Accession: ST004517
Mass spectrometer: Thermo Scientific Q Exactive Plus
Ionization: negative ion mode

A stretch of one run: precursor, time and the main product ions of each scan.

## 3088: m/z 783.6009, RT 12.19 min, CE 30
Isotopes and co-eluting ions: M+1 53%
(392.289 0.139), (391.285 1.000)

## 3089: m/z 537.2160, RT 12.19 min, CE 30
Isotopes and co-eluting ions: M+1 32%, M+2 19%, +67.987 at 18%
(537.216 1.000), (494.232 0.069), (493.227 0.582), (479.213 0.052), (465.230 0.084), (461.201 0.044),
(450.239 0.036), (449.235 0.473), (447.220 0.185), (445.206 0.038), (392.287 0.026), (391.286 0.573),
(389.272 0.031), (198.004 0.024), (96.960 0.038), (68.008 0.072), (68.004 0.084)

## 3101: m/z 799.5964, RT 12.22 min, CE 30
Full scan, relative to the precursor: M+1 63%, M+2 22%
(408.284 0.133), (407.280 1.000)

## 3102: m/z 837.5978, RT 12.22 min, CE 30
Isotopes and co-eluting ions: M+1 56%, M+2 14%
(837.598 1.000), (429.262 0.082), (408.283 0.113), (407.280 0.701), (93.065 0.059)

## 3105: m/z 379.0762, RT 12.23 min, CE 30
(379.077 0.463), (359.070 0.082), (339.064 0.165), (319.057 0.460), (300.053 0.047), (299.051 0.685),
(279.045 0.672), (259.038 0.971), (239.032 0.494), (219.046 0.073), (219.026 1.000), (215.050 0.061),
(211.038 0.044), (199.020 0.362), (195.043 0.152), (191.031 0.099), (179.030 0.064), (175.036 0.252),
(171.026 0.108)

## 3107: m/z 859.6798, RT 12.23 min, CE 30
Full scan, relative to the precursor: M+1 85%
(453.233 0.151), (451.303 0.115), (451.218 0.128), (450.335 0.046), (408.283 0.223), (407.280 1.000),
(96.960 0.064)

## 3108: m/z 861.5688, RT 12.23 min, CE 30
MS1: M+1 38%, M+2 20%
(454.235 0.156), (453.231 1.000), (96.960 0.275)

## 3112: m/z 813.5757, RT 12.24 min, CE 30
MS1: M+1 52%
(813.575 0.071), (407.280 0.240), (406.268 0.143), (405.264 1.000)

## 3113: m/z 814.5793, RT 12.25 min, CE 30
(407.280 1.000)

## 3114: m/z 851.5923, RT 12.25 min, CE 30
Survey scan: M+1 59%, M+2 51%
(772.641 0.080), (542.392 0.085), (444.260 0.159), (443.257 1.000), (407.280 0.256), (357.071 0.071),
(113.893 0.066), (68.017 0.544)

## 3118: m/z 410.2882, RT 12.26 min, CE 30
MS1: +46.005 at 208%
(410.289 1.000), (392.278 0.009), (366.300 0.012), (364.294 0.007), (346.274 0.015), (344.266 0.008),
(213.186 0.006)

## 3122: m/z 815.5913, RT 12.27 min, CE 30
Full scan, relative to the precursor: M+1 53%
(815.591 0.055), (408.283 0.142), (407.280 1.000)

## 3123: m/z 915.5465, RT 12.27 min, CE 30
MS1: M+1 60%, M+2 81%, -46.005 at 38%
(870.534 0.456), (869.541 1.000), (772.693 0.218), (723.459 0.237), (651.703 0.198), (646.570 0.208),
(508.353 0.193), (507.207 0.519), (479.213 0.416), (462.204 0.225), (461.200 0.839), (237.874 0.177),
(193.170 0.152), (144.028 0.153), (140.011 0.240), (68.016 0.591), (68.012 0.562)

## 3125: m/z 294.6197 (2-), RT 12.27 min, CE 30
(402.187 0.036), (360.220 0.280), (294.619 1.000), (229.017 0.086), (185.766 0.026), (150.666 0.025),
(149.061 0.061), (140.457 0.027), (133.720 0.023), (131.238 0.024), (128.050 0.027), (126.993 0.026),
(120.608 0.025), (117.014 0.029), (97.439 0.067), (96.960 0.032), (96.411 0.029), (79.957 0.267),
(74.804 0.024), (73.953 0.023), (68.558 0.117)

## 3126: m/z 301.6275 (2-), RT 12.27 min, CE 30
(585.000 0.046), (523.300 0.048), (400.392 0.036), (396.783 0.034), (361.225 0.050), (360.221 0.467),
(301.626 1.000), (163.077 0.043), (158.076 0.038), (96.960 0.036), (88.246 0.029), (79.957 0.634),
(71.162 0.033), (70.622 0.048), (68.382 0.027), (50.381 0.030)

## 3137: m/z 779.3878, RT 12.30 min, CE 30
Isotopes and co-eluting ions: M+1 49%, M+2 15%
(407.279 0.044), (372.080 0.096), (371.077 0.958), (179.035 0.098), (121.029 1.000)

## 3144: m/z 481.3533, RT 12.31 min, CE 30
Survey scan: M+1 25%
(481.359 0.513), (336.276 0.235), (308.016 0.225), (152.996 0.584), (96.960 0.794), (89.025 1.000),
(78.959 0.443)

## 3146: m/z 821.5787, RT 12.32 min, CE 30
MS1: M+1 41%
(821.578 1.000), (429.261 0.095), (409.296 0.035), (408.284 0.084), (407.333 0.025), (407.280 0.553),
(392.290 0.040), (391.286 0.235)

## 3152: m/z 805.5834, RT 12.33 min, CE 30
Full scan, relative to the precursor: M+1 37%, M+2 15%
(805.583 1.000), (409.296 0.044), (392.289 0.125), (391.285 0.854)

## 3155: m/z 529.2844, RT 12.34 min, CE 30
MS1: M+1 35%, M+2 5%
(529.283 1.000), (308.767 0.007), (96.960 0.055), (61.988 0.009), (60.029 0.006), (51.074 0.007)

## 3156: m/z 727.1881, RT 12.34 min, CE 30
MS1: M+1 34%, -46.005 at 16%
(581.688 1.000), (486.379 0.840), (389.807 0.756), (296.984 0.851), (236.895 0.841), (130.832 0.683)

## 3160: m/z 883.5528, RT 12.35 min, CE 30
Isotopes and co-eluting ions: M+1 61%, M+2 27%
(883.550 1.000), (643.688 0.484), (595.800 0.382), (365.904 0.354)

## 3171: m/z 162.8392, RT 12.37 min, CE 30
(162.839 1.000), (148.126 0.031), (68.061 0.154), (61.988 0.043)

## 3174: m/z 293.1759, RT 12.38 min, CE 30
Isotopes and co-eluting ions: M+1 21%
(293.176 0.281), (237.109 0.054), (236.105 0.957), (222.158 0.045), (221.155 1.000), (220.147 0.376),
(71.014 0.080)

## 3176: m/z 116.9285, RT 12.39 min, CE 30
(105.812 1.000), (99.961 0.914), (99.898 0.887), (97.438 0.940), (97.295 0.946), (92.010 0.792),
(76.428 0.910), (75.845 0.932), (55.553 0.931), (54.296 0.783), (51.486 0.820)

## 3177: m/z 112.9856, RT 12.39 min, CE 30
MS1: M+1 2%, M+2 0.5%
(95.897 0.897), (70.620 0.887), (56.672 0.917), (50.684 1.000)

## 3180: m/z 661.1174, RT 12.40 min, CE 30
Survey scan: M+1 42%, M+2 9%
(594.134 0.061), (593.130 0.505), (571.085 0.082), (209.046 0.505), (165.019 0.079), (121.029 1.000)

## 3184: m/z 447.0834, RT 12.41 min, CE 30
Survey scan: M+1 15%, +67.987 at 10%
(447.084 0.900), (321.055 0.333), (301.047 0.354), (290.364 0.205), (281.041 0.458), (261.035 0.327),
(241.028 0.330), (221.021 0.202), (170.091 0.172), (129.102 0.183), (117.125 0.183), (98.977 0.164),
(73.029 0.192), (67.966 1.000), (67.962 0.311)

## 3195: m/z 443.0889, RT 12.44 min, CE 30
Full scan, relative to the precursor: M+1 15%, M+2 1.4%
(443.088 0.785), (423.082 0.140), (403.077 0.109), (383.070 0.357), (363.063 0.427), (343.057 0.656),
(324.055 0.051), (323.051 1.000), (304.048 0.051), (303.045 0.604), (283.039 0.644), (263.032 0.862),
(259.054 0.057), (243.026 0.961), (239.049 0.093), (235.038 0.071), (233.042 0.050), (223.020 0.149),
(219.043 0.331), (215.031 0.135), (199.036 0.180), (195.025 0.061)

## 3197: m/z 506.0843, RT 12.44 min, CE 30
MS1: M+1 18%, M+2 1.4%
(479.213 0.053), (443.089 0.175), (323.051 0.055), (67.894 0.062), (67.890 0.194), (61.988 1.000)

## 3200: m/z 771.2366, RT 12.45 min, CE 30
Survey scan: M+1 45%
(659.054 0.135), (599.762 0.121), (553.795 0.137), (428.344 0.143), (360.281 0.138), (144.982 0.130),
(108.886 0.115), (92.860 0.123), (87.986 0.111), (67.943 1.000)

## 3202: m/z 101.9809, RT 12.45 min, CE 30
(89.943 0.831), (89.910 0.938), (87.743 1.000)

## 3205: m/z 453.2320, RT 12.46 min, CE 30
(453.232 1.000), (408.283 0.054), (407.280 0.534), (96.960 0.435)

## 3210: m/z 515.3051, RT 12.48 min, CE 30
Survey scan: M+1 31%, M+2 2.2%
(515.305 1.000), (96.960 0.035)

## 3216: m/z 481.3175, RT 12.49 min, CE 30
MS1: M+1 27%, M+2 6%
(481.324 0.621), (435.313 0.324), (162.838 0.059), (96.960 1.000)

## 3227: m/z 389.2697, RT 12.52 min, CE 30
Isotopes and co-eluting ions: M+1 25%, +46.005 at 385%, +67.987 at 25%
(389.374 0.007), (389.269 1.000), (389.186 0.006), (389.164 0.007)

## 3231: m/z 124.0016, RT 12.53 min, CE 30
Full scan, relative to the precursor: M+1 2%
(51.888 1.000)

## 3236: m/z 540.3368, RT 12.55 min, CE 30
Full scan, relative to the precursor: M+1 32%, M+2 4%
(540.337 1.000), (262.751 0.009), (146.939 0.008), (78.105 0.007), (63.985 0.007), (60.040 0.054),
(60.037 0.014)

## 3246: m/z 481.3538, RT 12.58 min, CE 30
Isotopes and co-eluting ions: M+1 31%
(481.355 0.896), (341.230 0.284), (168.988 0.249), (96.960 1.000), (61.988 0.384)

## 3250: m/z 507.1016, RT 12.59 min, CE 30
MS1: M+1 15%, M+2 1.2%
(507.101 1.000), (487.097 0.112), (447.082 0.220), (427.076 0.226), (407.069 0.329), (387.064 0.545),
(367.057 0.572), (347.051 0.450), (327.045 0.482), (307.039 0.546), (287.033 0.874), (283.055 0.086),
(267.026 0.465), (263.049 0.199), (259.038 0.104), (243.043 0.323), (242.176 0.382), (239.031 0.139),
(223.037 0.077), (88.040 0.745), (67.966 0.109), (61.988 0.158)

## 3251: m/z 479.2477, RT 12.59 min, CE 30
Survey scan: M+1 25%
(479.249 1.000), (363.841 0.020), (204.258 0.017), (126.037 0.018), (96.960 0.265), (95.952 0.027),
(61.988 0.032), (50.944 0.014)

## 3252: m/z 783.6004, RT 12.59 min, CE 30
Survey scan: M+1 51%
(783.601 0.092), (409.296 0.085), (392.289 0.130), (391.285 1.000)

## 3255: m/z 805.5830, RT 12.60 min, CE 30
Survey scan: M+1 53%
(805.582 1.000), (772.871 0.040), (409.295 0.067), (398.937 0.033), (392.289 0.079), (391.285 0.615),
(252.752 0.033), (183.109 0.029), (103.863 0.030), (94.080 0.033), (68.017 0.048), (68.013 0.185)

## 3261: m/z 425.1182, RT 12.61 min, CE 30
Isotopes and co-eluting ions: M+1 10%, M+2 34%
(228.205 0.885), (227.201 1.000), (103.074 0.145), (93.899 0.156)

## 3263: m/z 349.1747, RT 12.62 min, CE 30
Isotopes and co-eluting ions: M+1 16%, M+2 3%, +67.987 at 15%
(336.897 0.070), (326.158 0.978), (315.874 0.065), (282.168 1.000), (242.177 0.232), (232.841 0.078),
(162.101 0.060), (88.040 0.288), (86.111 0.056), (79.957 0.063)

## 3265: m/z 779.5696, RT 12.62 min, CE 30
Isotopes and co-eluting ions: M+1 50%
(390.273 0.128), (389.269 1.000)

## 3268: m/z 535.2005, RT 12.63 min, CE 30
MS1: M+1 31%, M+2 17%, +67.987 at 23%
(535.199 0.374), (490.195 0.067), (489.258 0.043), (489.193 0.599), (446.209 0.117), (445.204 1.000),
(389.270 0.072), (67.966 0.166), (67.962 0.057)

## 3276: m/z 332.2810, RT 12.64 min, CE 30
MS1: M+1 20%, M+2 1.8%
(209.051 0.686), (185.949 0.742), (141.960 1.000), (81.013 0.677)

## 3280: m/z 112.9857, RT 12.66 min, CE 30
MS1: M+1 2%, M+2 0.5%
(97.439 1.000), (83.136 0.278), (68.075 0.970), (68.070 1.000)

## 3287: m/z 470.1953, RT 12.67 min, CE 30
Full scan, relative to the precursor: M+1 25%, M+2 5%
(386.943 0.090), (385.178 0.102), (355.169 0.104), (257.905 0.069), (159.072 0.061), (96.960 0.072),
(84.009 1.000), (61.988 0.068)

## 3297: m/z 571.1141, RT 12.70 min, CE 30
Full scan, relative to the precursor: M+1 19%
(571.113 1.000), (551.109 0.140), (511.095 0.149), (491.089 0.132), (471.084 0.197), (451.077 0.328),
(431.070 0.410), (411.063 0.381), (391.058 0.313), (371.051 0.405), (351.045 0.398), (331.039 0.505),
(311.033 0.507), (307.056 0.068), (303.044 0.068), (291.026 0.160), (287.049 0.294), (283.038 0.081),
(267.043 0.197), (263.031 0.103), (152.996 0.125), (78.959 0.064)

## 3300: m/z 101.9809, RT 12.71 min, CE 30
(97.439 1.000), (76.531 0.815), (69.369 0.896), (56.413 0.890), (52.060 0.923)

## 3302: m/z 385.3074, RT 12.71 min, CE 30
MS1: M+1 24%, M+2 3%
(84.009 1.000), (68.284 0.040)

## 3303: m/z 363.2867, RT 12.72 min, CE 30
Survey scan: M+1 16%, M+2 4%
(61.988 1.000)

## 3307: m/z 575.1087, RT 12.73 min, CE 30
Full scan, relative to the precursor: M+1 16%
(575.106 0.442), (422.458 0.230), (409.066 1.000), (389.060 0.307), (369.052 0.274), (329.038 0.387),
(304.714 0.220), (289.028 0.314), (223.139 0.330), (217.767 0.201), (122.987 0.194), (53.953 0.192),
(51.943 0.229)

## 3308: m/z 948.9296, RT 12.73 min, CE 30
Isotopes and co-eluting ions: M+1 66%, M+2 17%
(347.300 0.094), (346.296 1.000)

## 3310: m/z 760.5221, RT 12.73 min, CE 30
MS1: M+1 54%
(698.930 0.121), (486.191 0.121), (473.149 0.111), (346.294 1.000), (337.773 0.101), (245.120 0.103),
(99.031 0.111), (97.882 0.096), (67.933 0.096)

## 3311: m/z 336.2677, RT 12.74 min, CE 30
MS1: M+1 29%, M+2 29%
(230.644 0.126), (154.237 0.135), (151.278 0.115), (151.103 0.112), (115.677 0.123), (97.439 0.480),
(88.949 0.107), (79.252 0.118), (74.865 0.117), (67.952 1.000), (61.301 0.118)

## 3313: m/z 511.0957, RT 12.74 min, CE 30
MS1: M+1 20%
(511.096 1.000), (452.282 0.160), (425.079 0.209), (405.075 0.130), (385.067 0.223), (365.060 0.407),
(345.052 0.195), (325.048 0.202), (305.041 0.177), (283.265 0.436), (227.202 0.293), (178.026 0.130),
(109.976 0.111), (96.960 0.174)

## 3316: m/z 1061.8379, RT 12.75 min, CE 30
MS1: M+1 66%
(772.784 0.196), (346.296 1.000), (218.846 0.160), (176.957 0.147), (146.868 0.178), (145.837 0.171),
(95.891 0.145)
